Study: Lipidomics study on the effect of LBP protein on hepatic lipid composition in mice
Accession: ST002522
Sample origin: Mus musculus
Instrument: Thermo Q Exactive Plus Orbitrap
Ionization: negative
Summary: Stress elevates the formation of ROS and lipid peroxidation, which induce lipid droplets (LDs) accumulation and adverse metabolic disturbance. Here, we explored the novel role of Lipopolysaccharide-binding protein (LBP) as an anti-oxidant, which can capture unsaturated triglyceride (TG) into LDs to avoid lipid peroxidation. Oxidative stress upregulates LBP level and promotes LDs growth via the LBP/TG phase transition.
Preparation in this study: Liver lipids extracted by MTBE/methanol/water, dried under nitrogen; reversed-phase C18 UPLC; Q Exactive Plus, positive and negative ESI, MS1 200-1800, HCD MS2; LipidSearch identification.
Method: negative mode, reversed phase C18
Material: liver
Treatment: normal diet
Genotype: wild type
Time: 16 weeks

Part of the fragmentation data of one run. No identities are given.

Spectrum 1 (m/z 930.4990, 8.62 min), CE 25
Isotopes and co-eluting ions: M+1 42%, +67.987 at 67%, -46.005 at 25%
174.954 100
146.960 29
118.965 13
168.025 11
671.571 10
309.973 9
133.963 8

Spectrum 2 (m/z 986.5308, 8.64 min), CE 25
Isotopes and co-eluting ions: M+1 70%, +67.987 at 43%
112.984 100
180.971 7
174.954 5
136.909 2

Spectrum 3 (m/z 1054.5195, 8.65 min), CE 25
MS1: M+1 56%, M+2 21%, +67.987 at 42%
112.984 100
180.971 12
248.960 8
248.897 4
174.954 3
783.172 2
134.123 2
484.696 2
110.936 2
779.707 2
779.287 2

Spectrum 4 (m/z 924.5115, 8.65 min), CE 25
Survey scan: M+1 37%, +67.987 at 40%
327.231 100
112.984 92
762.505 73
255.231 67
283.242 26
452.276 13
391.224 12

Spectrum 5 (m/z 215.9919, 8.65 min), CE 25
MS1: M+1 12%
215.992 100
144.007 2

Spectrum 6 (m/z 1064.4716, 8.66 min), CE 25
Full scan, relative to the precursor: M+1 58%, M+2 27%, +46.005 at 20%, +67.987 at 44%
146.937 100
190.926 79
102.947 30
174.955 17
517.046 9
76.991 9
889.872 8
856.423 8
709.129 8
106.100 7

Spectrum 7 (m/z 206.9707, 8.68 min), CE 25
162.981 100
206.971 44
118.991 15
161.044 3
121.028 2

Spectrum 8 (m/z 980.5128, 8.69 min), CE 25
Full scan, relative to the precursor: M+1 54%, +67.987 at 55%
174.954 100
146.959 34
118.965 6
189.008 2
965.200 2

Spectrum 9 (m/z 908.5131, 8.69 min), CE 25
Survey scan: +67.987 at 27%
102.955 100
720.031 6
410.852 6
90.979 5

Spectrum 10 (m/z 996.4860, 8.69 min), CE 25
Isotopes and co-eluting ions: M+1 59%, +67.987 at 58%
146.937 100
190.926 49
102.947 42
145.940 4

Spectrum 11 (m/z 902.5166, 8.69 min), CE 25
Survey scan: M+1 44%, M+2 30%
96.958 100
79.955 6
78.957 3
374.224 2
891.814 2
531.899 2
144.883 2
657.255 2
197.830 2

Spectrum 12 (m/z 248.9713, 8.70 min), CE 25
248.971 100
112.984 3
205.122 1
215.016 1

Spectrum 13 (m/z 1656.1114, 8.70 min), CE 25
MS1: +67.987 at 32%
790.534 100
327.231 84
255.231 50
283.241 28
480.306 16
791.538 5
229.194 4
87.836 3
168.042 3
850.553 3
224.068 3
328.235 2

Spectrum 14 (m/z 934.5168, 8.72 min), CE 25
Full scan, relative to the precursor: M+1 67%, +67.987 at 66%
128.958 100
126.904 63
327.230 57
790.531 44
255.231 25
845.124 18
759.011 16
460.766 16
119.907 16

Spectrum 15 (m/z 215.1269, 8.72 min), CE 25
215.008 100
215.057 1
215.047 1
214.969 1
215.125 1
214.960 1

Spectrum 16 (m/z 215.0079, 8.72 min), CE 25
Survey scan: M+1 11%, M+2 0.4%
215.008 100
215.057 1
215.127 1

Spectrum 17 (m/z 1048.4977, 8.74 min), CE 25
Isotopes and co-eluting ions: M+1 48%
174.954 100
146.959 17
242.941 8
197.210 5
650.198 4
158.977 3
234.002 3
512.190 3

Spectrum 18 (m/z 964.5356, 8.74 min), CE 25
158.977 100
130.982 42
539.718 9
102.988 8
940.088 8
594.544 8
144.880 8
236.057 7
407.653 7

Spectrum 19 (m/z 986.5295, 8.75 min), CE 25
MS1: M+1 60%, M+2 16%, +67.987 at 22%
112.984 100
180.971 7

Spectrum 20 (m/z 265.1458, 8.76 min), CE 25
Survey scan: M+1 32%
265.146 100
96.958 6
237.185 2
196.882 1
169.046 1
168.031 1

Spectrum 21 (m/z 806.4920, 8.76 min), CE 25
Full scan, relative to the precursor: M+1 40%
279.231 100
738.503 37
305.246 11
255.231 6
498.866 5
277.705 4
294.058 4
102.955 3
565.439 3
209.104 3

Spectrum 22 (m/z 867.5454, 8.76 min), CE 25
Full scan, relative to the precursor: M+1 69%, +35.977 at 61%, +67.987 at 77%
327.231 100
817.553 67
281.246 66
328.234 59
385.823 35
132.931 30
96.957 28

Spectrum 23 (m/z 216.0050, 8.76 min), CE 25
144.007 100

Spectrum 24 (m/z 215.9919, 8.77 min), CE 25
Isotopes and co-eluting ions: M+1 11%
215.991 100
144.007 2

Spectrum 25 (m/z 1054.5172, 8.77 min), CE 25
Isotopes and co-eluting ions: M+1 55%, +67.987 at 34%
112.984 100
180.972 6
248.959 6
248.897 5
343.699 4
120.963 3
197.827 3
102.905 3
367.727 3
203.928 3
129.873 3

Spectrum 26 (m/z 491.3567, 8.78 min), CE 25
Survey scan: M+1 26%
301.556 100
301.519 69
111.364 41
285.684 40
98.255 37
382.156 36
147.882 35
207.619 34
87.640 33

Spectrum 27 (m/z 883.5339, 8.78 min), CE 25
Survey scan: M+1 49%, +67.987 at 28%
112.984 100
599.316 21
687.544 14
180.972 8
883.540 8
231.139 3
406.196 3
152.994 3

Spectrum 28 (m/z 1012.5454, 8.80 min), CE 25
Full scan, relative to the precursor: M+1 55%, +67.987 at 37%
112.984 100
180.971 9

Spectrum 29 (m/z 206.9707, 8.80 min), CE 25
162.981 100
206.971 46
118.991 16
161.044 3

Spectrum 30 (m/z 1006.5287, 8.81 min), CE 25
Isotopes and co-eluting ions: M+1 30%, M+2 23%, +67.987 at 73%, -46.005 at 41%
174.954 100
146.959 39
339.370 5
971.542 5
110.923 5
104.952 4

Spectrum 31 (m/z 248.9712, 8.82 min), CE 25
248.971 100
112.984 38
180.910 5
136.908 1

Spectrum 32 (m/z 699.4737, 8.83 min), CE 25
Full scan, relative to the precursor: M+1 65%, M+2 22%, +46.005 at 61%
699.473 100
168.013 3
235.132 3
600.379 2
608.124 2
167.915 2
131.137 2

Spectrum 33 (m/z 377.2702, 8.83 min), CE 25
301.540 100
94.548 36
87.646 32
84.588 32
110.926 30

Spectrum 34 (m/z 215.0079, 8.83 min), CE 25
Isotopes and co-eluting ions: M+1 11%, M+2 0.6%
215.008 100
214.958 1

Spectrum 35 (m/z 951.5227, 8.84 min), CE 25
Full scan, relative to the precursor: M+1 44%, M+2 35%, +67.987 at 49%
112.984 100
248.958 10
180.971 9
687.537 3
248.897 3
793.055 2
817.559 2
219.240 2

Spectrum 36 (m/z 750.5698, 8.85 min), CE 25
255.231 100
227.200 99
303.231 95
690.530 92
267.231 42
689.548 11
168.041 10
688.540 8
464.276 8
259.242 5
480.306 5
452.277 4
78.957 4
140.010 3
267.263 3
169.044 3
98.860 2

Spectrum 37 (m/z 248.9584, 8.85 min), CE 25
112.984 100
180.910 17
136.908 3
198.921 2

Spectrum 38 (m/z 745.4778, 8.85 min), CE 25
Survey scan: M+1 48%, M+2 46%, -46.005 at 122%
699.474 100
745.487 4
279.230 4
338.955 3
387.020 3
234.753 3
222.026 3

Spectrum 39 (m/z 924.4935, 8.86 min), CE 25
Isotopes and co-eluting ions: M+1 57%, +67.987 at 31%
856.506 100
283.263 36
546.278 32
419.253 28
152.994 20
924.495 20
769.476 17
327.231 10
590.245 8
459.246 7
262.007 5
205.982 4
463.226 3
192.987 3
837.402 3
503.216 3
562.123 3
671.260 2
653.044 2

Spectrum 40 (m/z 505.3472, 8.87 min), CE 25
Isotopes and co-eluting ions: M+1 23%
505.348 100
459.324 54
110.933 9
318.335 8
191.214 8
111.882 8
191.887 7
